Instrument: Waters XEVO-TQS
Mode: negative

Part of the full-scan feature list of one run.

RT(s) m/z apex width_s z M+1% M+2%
8 169.420 2.0e7 16 - - -
8 59.139 1.4e7 12 - - -
8 169.484 1.2e7 14 - - -
8 59.267 1.0e7 14 - - -
8 162.824 7.8e6 8 - - -
8 213.414 6.7e6 10 - - -
8 162.568 5.1e6 8 - - -
10 59.203 1.2e7 14 - - -
10 213.350 9.2e6 10 - - -
10 169.548 7.1e6 12 - - -
12 58.819 2.3e7 12 - - -
12 58.883 1.9e7 12 - - -
12 58.691 1.7e7 12 - - -
12 58.947 1.6e7 14 - - -
12 59.075 1.6e7 16 - - -
12 58.755 1.5e7 14 - - -
12 58.627 1.1e7 12 - - -
12 58.499 9.2e6 12 - - -
12 58.563 8.9e6 12 - - -
12 182.804 5.8e6 35 - - -
14 59.011 1.7e7 16 - - -
14 168.331 5.2e6 8 - - -
27 118.508 5.6e6 20 - - -
29 59.203 2.1e7 14 - - -
29 58.819 1.5e7 16 - - -
29 58.883 1.4e7 14 - - -
29 58.755 1.3e7 16 - - -
29 59.331 1.1e7 14 - - -
29 58.627 1.0e7 10 - - -
29 119.276 5.9e6 14 - - -
31 169.484 1.4e7 12 - - -
31 212.838 1.2e7 8 - - -
31 212.902 1.1e7 14 - - -
31 163.336 1.0e7 10 - - -
31 163.272 1.0e7 10 - - -
31 163.208 9.8e6 10 - - -
31 119.084 9.7e6 14 - - -
31 169.548 8.2e6 14 - - -
31 118.828 7.7e6 18 - - -
31 58.499 7.5e6 12 - - -
31 163.016 7.3e6 16 - - -
31 119.212 7.2e6 16 - - -
31 163.400 6.7e6 12 - - -
31 182.740 5.5e6 12 - - -
31 182.996 5.5e6 16 - - -
33 169.420 1.8e7 14 - - -
33 119.148 7.8e6 14 - - -
33 183.124 5.1e6 16 - - -
35 59.075 1.7e7 16 - - -
35 59.139 1.6e7 14 - - -
35 59.267 1.5e7 14 - - -
35 58.947 1.3e7 16 - - -
35 118.764 7.4e6 14 - - -
37 118.956 1.2e7 12 - - -
37 118.892 1.2e7 12 - - -
37 119.020 1.2e7 12 - - -
49 169.356 4.3e7 14 - - -
49 169.420 3.1e7 14 - - -
49 169.484 1.8e7 14 - - -
49 162.952 9.9e6 8 - - -
49 162.760 8.7e6 27 - - -
51 58.563 1.4e7 14 - - -
51 168.395 1.1e7 18 - - -
51 118.700 6.3e6 22 - - -
51 162.632 6.3e6 14 - - -
51 119.340 5.5e6 10 - - -
51 183.381 5.4e6 8 - - -
51 162.568 5.3e6 39 - - -
53 168.780 6.5e7 12 - - -
53 168.716 6.1e7 12 - - -
53 168.588 5.5e7 12 - - -
53 168.652 5.1e7 12 - - -
53 59.075 1.9e7 14 - - -
53 59.011 1.9e7 14 - - -
53 59.139 1.7e7 14 - - -
53 58.627 1.6e7 14 - - -
53 58.883 1.5e7 14 - - -
53 173.198 7.3e6 10 - - -
53 173.070 6.9e6 18 - - -
53 173.134 6.7e6 35 - - -
53 58.434 6.7e6 14 - - -
53 182.804 5.5e6 16 - - -
53 182.740 5.4e6 12 - - -
55 168.844 5.1e7 20 - - -
55 59.267 1.7e7 12 - - -
55 59.203 1.5e7 14 - - -
55 213.158 1.1e7 18 - - -
57 168.524 4.7e7 14 - - -
57 58.755 2.0e7 14 - - -
57 58.819 1.9e7 14 - - -
57 58.691 1.7e7 14 - - -
57 58.947 1.7e7 14 - - -
57 213.094 1.1e7 27 - - -
57 59.331 1.0e7 14 - - -
57 213.286 8.1e6 16 - - -
57 58.499 8.1e6 14 - - -
57 168.331 7.2e6 14 - - -
57 213.350 7.2e6 20 - - -
57 162.824 6.5e6 31 - - -
57 162.504 5.5e6 18 - - -
59 168.908 6.1e7 37 - - -
69 212.582 7.9e6 24 - - -
71 212.710 1.0e7 35 - - -
73 59.139 2.0e7 14 - - -
73 59.203 1.4e7 14 - - -
73 59.331 9.3e6 14 - - -
73 119.340 6.2e6 14 - - -
73 119.276 5.7e6 14 - - -
75 182.996 6.9e6 8 - - -
75 118.636 6.6e6 12 - - -
75 112.808 6.3e6 8 - - -
75 118.508 6.0e6 20 - - -
75 172.942 5.8e6 29 - - -
75 168.267 5.7e6 10 - - -
77 173.262 6.7e6 12 - - -
77 172.814 5.1e6 37 - - -
80 59.011 1.8e7 14 - - -
80 59.075 1.8e7 14 - - -
80 58.947 1.8e7 16 - - -
80 58.819 1.7e7 14 - - -
80 58.883 1.6e7 16 - - -
80 58.691 1.5e7 16 - - -
80 172.558 6.5e6 10 - - -
82 113.064 6.3e6 8 - - -
86 140.730 1.8e7 12 - - -
86 140.602 1.5e7 12 - - -
86 140.666 1.3e7 12 - - -
86 140.538 1.1e7 14 - - -
86 126.961 6.7e6 8 - - -
86 126.897 6.2e6 8 - - -
86 127.089 6.1e6 12 - - -
86 123.759 5.8e6 12 - - -
86 127.025 5.4e6 8 - - -
86 124.015 5.4e6 12 - - -
86 123.823 5.1e6 14 - - -
88 140.794 1.8e7 12 - - -
88 141.050 1.8e7 8 - - -
88 141.243 1.7e7 8 - - -
88 141.114 1.7e7 10 - - -
88 140.922 1.7e7 12 - - -
88 141.178 1.7e7 10 - - -
88 140.986 1.6e7 10 - - -
88 140.858 1.6e7 12 - - -
88 141.307 1.6e7 12 - - -
88 141.371 8.1e6 14 - - -
88 141.435 5.8e6 10 - - -
88 126.641 5.6e6 12 - - -
88 124.144 5.1e6 12 - - -
88 126.833 5.1e6 12 - - -
88 127.218 5.1e6 14 - - -
90 215.271 5.2e6 18 - - -
90 214.567 5.0e6 18 - - -
92 266.948 9.8e6 10 - - -
92 267.140 9.4e6 12 - - -
92 267.076 9.3e6 8 - - -
92 215.143 8.6e6 12 - - -
92 215.079 8.5e6 12 - - -
92 266.755 7.6e6 10 - - -
92 215.335 6.7e6 14 - - -
92 214.695 6.7e6 14 - - -
92 215.015 6.0e6 18 - - -
92 218.921 5.6e6 35 - - -
92 266.563 5.5e6 14 - - -
94 267.012 1.2e7 8 - - -
94 267.332 1.1e7 10 - - -
94 267.204 9.9e6 8 - - -
94 266.820 9.6e6 10 - - -
94 267.268 9.4e6 8 - - -
94 266.691 8.4e6 8 - - -
94 266.884 8.2e6 8 - - -
94 376.954 8.0e6 10 - - -
94 219.177 7.9e6 20 - - -
94 219.305 7.4e6 16 - - -
94 162.696 7.4e6 18 - - -
94 376.634 7.0e6 10 - - -
94 377.338 6.7e6 8 - - -
94 376.826 6.4e6 10 - - -
94 376.890 6.3e6 8 - - -
94 377.018 6.3e6 8 - - -
94 278.794 6.2e6 14 - - -
94 278.986 6.0e6 14 - - -
94 214.631 5.7e6 12 - - -
94 267.460 5.6e6 12 - - -
94 377.146 5.6e6 12 - - -
94 376.762 5.5e6 14 - - -
94 278.858 5.4e6 14 - - -
94 150.656 5.3e6 10 - - -
96 58.755 2.4e7 14 - - -
96 58.883 2.2e7 16 - - -
96 58.819 2.0e7 16 - - -
96 58.691 1.7e7 14 - - -
96 58.563 1.4e7 14 - - -
96 134.838 1.3e7 8 - - -
96 134.902 1.2e7 10 - - -
96 134.967 1.2e7 8 - - -
96 169.484 1.1e7 16 - - -
96 59.331 1.1e7 14 - - -
96 134.774 1.0e7 8 - - -
96 169.548 9.7e6 12 - - -
96 134.646 9.2e6 12 - - -
96 135.031 9.0e6 10 - - -
96 134.710 8.4e6 10 - - -
96 163.144 8.2e6 14 - - -
96 214.887 8.2e6 12 - - -
96 215.207 8.2e6 14 - - -
96 163.080 8.1e6 14 - - -
96 218.985 7.7e6 37 - - -
96 279.050 7.2e6 12 - - -
96 219.369 7.0e6 22 - - -
96 219.241 7.0e6 37 - - -
96 214.823 6.7e6 14 - - -
96 162.760 6.4e6 18 - - -
96 135.223 6.3e6 10 - - -
96 162.952 6.2e6 18 - - -
96 134.518 6.2e6 10 - - -
96 219.113 6.1e6 27 - - -
96 278.666 6.1e6 8 - - -
96 214.759 5.7e6 18 - - -
96 134.454 5.4e6 12 - - -
96 377.274 5.1e6 14 - - -
96 146.302 5.0e6 10 - - -
96 162.632 5.0e6 18 - - -
98 169.356 2.7e7 16 - - -
98 169.420 2.4e7 16 - - -
98 58.627 1.8e7 14 - - -
98 58.499 1.5e7 12 - - -
98 59.203 1.5e7 16 - - -
98 59.267 1.4e7 14 - - -
98 199.582 1.1e7 12 - - -
98 163.208 9.2e6 14 - - -
98 134.582 8.8e6 8 - - -
98 58.434 8.1e6 14 - - -
98 160.775 7.7e6 14 - - -
98 214.951 7.5e6 18 - - -
98 160.455 6.9e6 8 - - -
98 160.967 6.7e6 12 - - -
98 160.839 6.7e6 12 - - -
98 183.188 6.7e6 12 - - -
98 160.647 6.2e6 12 - - -
98 183.316 6.2e6 18 - - -
98 160.583 6.0e6 12 - - -
98 160.711 5.6e6 14 - - -
98 160.519 5.4e6 14 - - -
98 258.175 5.3e6 16 - - -
98 112.936 5.2e6 12 - - -
98 258.047 5.1e6 16 - - -
98 161.223 5.0e6 14 - - -
100 195.868 3.0e7 8 - - -
100 195.996 2.9e7 12 - - -
100 195.932 2.9e7 10 - - -
100 197.725 2.8e7 10 - - -
100 196.060 2.7e7 10 - - -
100 197.789 2.6e7 12 - - -
100 58.947 2.6e7 14 - - -
100 195.612 2.6e7 12 - - -
100 197.917 2.5e7 10 - - -
100 195.804 2.5e7 12 - - -
100 195.676 2.5e7 10 - - -
100 195.740 2.4e7 12 - - -
100 197.661 2.4e7 10 - - -
100 197.853 2.4e7 12 - - -
100 197.597 2.3e7 12 - - -
100 59.011 2.3e7 16 - - -
100 197.469 2.3e7 12 - - -
100 197.533 2.2e7 12 - - -
100 197.405 2.1e7 12 - - -
100 195.548 2.1e7 12 - - -
100 198.109 2.1e7 10 - - -
100 59.139 2.0e7 16 - - -
100 197.981 2.0e7 12 - - -
100 198.173 1.9e7 8 - - -
100 197.341 1.8e7 12 - - -
100 198.045 1.8e7 12 - - -
100 195.420 1.6e7 12 - - -
100 200.158 1.6e7 10 - - -
100 198.237 1.4e7 10 - - -
100 200.030 1.4e7 10 - - -
100 199.902 1.4e7 10 - - -
100 199.966 1.4e7 10 - - -
100 195.484 1.4e7 14 - - -
100 199.838 1.3e7 12 - - -
100 199.774 1.3e7 12 - - -
100 199.646 1.3e7 12 - - -
100 197.277 1.2e7 12 - - -
100 199.710 1.1e7 12 - - -
100 195.356 1.0e7 14 - - -
100 199.518 9.6e6 16 - - -
100 198.301 7.9e6 8 - - -
100 161.095 7.4e6 10 - - -
100 195.292 7.0e6 14 - - -
100 160.903 6.8e6 10 - - -
100 197.213 5.8e6 12 - - -
102 196.124 2.4e7 10 - - -
102 59.075 2.0e7 16 - - -
102 196.188 1.9e7 12 - - -
102 196.252 1.5e7 10 - - -
102 200.094 1.3e7 12 - - -
102 199.390 1.3e7 12 - - -
102 199.454 9.9e6 12 - - -
102 200.222 8.9e6 10 - - -
102 196.316 8.5e6 12 - - -
102 199.326 8.1e6 10 - - -
102 162.568 7.5e6 18 - - -
102 119.212 7.1e6 10 - - -
102 161.031 6.6e6 14 - - -
102 182.612 6.5e6 49 - - -
102 162.824 6.2e6 20 - - -
102 200.286 6.2e6 12 - - -
102 161.159 5.9e6 12 - - -
102 255.998 5.8e6 12 - - -
102 256.190 5.5e6 16 - - -
102 162.440 5.3e6 16 - - -
104 256.126 1.0e7 10 - - -
104 255.742 8.9e6 12 - - -
104 255.678 8.5e6 14 - - -
104 257.663 7.8e6 10 - - -
104 162.504 7.4e6 18 - - -
104 257.471 6.9e6 10 - - -
104 255.870 6.7e6 14 - - -
104 255.614 6.7e6 14 - - -
104 255.934 6.4e6 14 - - -
104 255.421 6.3e6 10 - - -
104 255.485 6.3e6 12 - - -
104 257.727 6.3e6 14 - - -
104 219.498 5.4e6 29 - - -
104 256.062 5.4e6 18 - - -
106 255.806 1.3e7 10 - - -
106 257.535 8.8e6 8 - - -
106 255.549 6.9e6 10 - - -
106 257.919 6.8e6 14 - - -
106 257.791 6.8e6 8 - - -
106 257.855 6.7e6 10 - - -
106 257.406 5.9e6 10 - - -
106 255.357 5.7e6 20 - - -
106 257.599 5.7e6 8 - - -
106 257.983 5.1e6 8 - - -
118 58.819 2.4e7 8 - - -
118 58.883 2.3e7 8 - - -
118 58.947 2.0e7 10 - - -
118 58.755 1.8e7 8 - - -
118 59.011 1.8e7 14 - - -
118 58.691 1.2e7 8 - - -
118 58.499 1.0e7 18 - - -
118 213.478 5.8e6 12 - - -
118 119.148 5.6e6 8 - - -
118 279.306 5.1e6 6 - - -
120 59.139 2.4e7 14 - - -
120 59.075 2.2e7 14 - - -
120 59.203 2.1e7 14 - - -
120 59.267 1.9e7 14 - - -
120 213.350 1.3e7 8 - - -
120 58.563 1.2e7 16 - - -
120 59.331 8.3e6 14 - - -
120 213.414 6.8e6 12 - - -
120 163.016 5.7e6 8 - - -
122 169.356 3.1e7 12 - - -
122 169.548 6.6e6 12 - - -
122 183.124 5.7e6 20 - - -
122 162.632 5.1e6 12 - - -
124 168.588 6.0e7 10 - - -
124 168.524 4.7e7 12 - - -
124 169.420 2.6e7 12 - - -
124 169.484 1.7e7 14 - - -
124 182.804 7.1e6 22 - - -
126 58.627 1.6e7 16 - - -
126 58.434 8.3e6 16 - - -
126 119.020 6.2e6 8 - - -
126 118.892 6.2e6 14 - - -
126 119.084 5.8e6 18 - - -
126 118.764 5.3e6 20 - - -
126 118.636 5.2e6 8 - - -
126 118.956 5.0e6 22 - - -
135 151.169 5.8e6 24 - - -
135 150.977 5.7e6 16 - - -
135 151.105 5.2e6 22 - - -
141 213.030 1.3e7 35 - - -
141 59.331 1.1e7 14 - - -
141 112.872 5.4e6 8 - - -
141 163.080 5.1e6 29 - - -
145 58.755 1.6e7 14 - - -
145 59.203 1.5e7 16 - - -
145 58.499 1.5e7 10 - - -
145 58.563 1.2e7 14 - - -
145 182.868 8.7e6 14 - - -
145 182.740 7.9e6 20 - - -
145 112.616 7.2e6 12 - - -
147 169.420 2.5e7 14 - - -
147 58.947 1.9e7 16 - - -
147 59.011 1.8e7 16 - - -
147 59.075 1.7e7 14 - - -
147 58.819 1.7e7 14 - - -
147 59.139 1.6e7 14 - - -
147 58.883 1.6e7 14 - - -
147 58.627 1.4e7 14 - - -
147 58.691 1.4e7 14 - - -
147 59.267 1.4e7 14 - - -
147 182.996 8.9e6 10 - - -
147 213.414 8.6e6 12 - - -
147 169.548 8.1e6 18 - - -
147 183.060 7.3e6 16 - - -
